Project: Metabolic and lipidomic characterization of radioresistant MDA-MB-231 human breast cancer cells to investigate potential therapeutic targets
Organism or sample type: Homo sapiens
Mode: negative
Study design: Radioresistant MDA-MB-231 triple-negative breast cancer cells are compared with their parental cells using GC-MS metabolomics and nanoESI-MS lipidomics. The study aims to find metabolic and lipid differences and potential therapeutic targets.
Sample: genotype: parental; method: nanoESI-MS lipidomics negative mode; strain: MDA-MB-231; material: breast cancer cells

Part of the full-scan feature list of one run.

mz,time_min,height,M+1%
616.3,1.45,5.7e3,-
595.5,1.45,4.7e3,-
758.3,1.45,4.2e3,-
552.0,1.45,3.5e3,-
597.3,1.45,3.4e3,-
883.6,1.45,3.2e3,-
776.5,1.45,3.1e3,-
591.2,1.45,3.0e3,-
812.4,1.45,2.8e3,-
748.5,1.45,5.6e3,-
838.5,1.45,2.8e3,-
1065.0,1.45,2.5e3,-
538.1,1.45,4.8e3,-
580.2,1.45,4.1e3,-
889.6,1.45,3.5e3,-
577.2,1.45,2.9e3,-
581.0,1.45,2.9e3,-
1068.7,1.45,2.5e3,73
819.7,1.45,2.4e3,-
550.2,1.46,3.8e3,-
589.7,1.46,3.4e3,-
805.6,1.46,3.2e3,79
591.6,1.46,2.6e3,-
622.0,1.46,2.5e3,-
634.8,1.46,2.4e3,-
539.0,1.46,4.8e3,-
1062.4,1.46,2.2e3,-
784.3,1.46,4.4e3,-
861.6,1.46,3.8e3,-
775.6,1.46,3.5e3,64
632.9,1.46,3.0e3,-
607.6,1.46,2.7e3,-
746.7,1.46,2.5e3,-
748.3,1.46,2.5e3,-
642.6,1.46,2.5e3,-
654.0,1.46,2.2e3,-
589.1,1.46,3.2e3,-
590.4,1.46,3.1e3,-
1041.4,1.46,2.3e3,-
582.2,1.46,5.3e3,-
863.7,1.46,5.2e3,-
558.5,1.46,4.5e3,-
836.9,1.46,3.5e3,-
750.5,1.46,2.6e3,50
578.0,1.47,4.9e3,-
617.8,1.47,2.8e3,-
790.4,1.47,4.2e3,-
777.5,1.47,2.3e3,-
613.2,1.47,4.2e3,-
606.5,1.47,3.5e3,-
596.6,1.47,3.1e3,-
484.2,1.47,2.4e3,-
548.1,1.47,2.3e3,-
818.4,1.47,4.9e3,-
583.3,1.47,4.7e3,-
783.6,1.47,3.1e3,-
838.5,1.47,2.9e3,-
774.5,1.47,2.8e3,-
556.6,1.47,2.8e3,-
550.5,1.47,2.7e3,-
1012.5,1.47,2.4e3,-
844.4,1.47,2.3e3,-
608.6,1.47,5.5e3,-
591.5,1.47,2.8e3,-
510.2,1.47,2.7e3,-
877.5,1.47,2.3e3,-
538.2,1.48,4.7e3,-
577.9,1.48,4.4e3,-
560.0,1.48,4.2e3,-
808.5,1.48,4.2e3,-
1066.6,1.48,2.6e3,-
590.0,1.48,4.2e3,-
509.0,1.48,4.0e3,-
598.3,1.48,2.5e3,-
606.0,1.48,2.2e3,-
611.1,1.48,5.1e3,-
746.5,1.48,3.4e3,-
834.3,1.48,3.5e3,-
613.9,1.48,3.5e3,-
883.5,1.48,3.0e3,-
816.5,1.48,2.8e3,-
832.2,1.48,2.8e3,-
791.4,1.48,2.4e3,-
749.7,1.48,2.3e3,-
615.7,1.48,4.9e3,-
807.1,1.48,4.4e3,-
534.1,1.48,3.1e3,-
613.7,1.48,3.0e3,-
722.5,1.48,2.8e3,-
549.1,1.48,2.4e3,-
859.7,1.48,2.2e3,-
617.2,1.49,3.5e3,-
589.0,1.49,3.3e3,-
606.2,1.49,2.6e3,-
508.0,1.49,2.3e3,-
718.5,1.49,4.9e3,-
805.5,1.49,3.5e3,-
775.6,1.49,3.0e3,-
1040.8,1.49,2.9e3,-
859.5,1.49,2.3e3,-
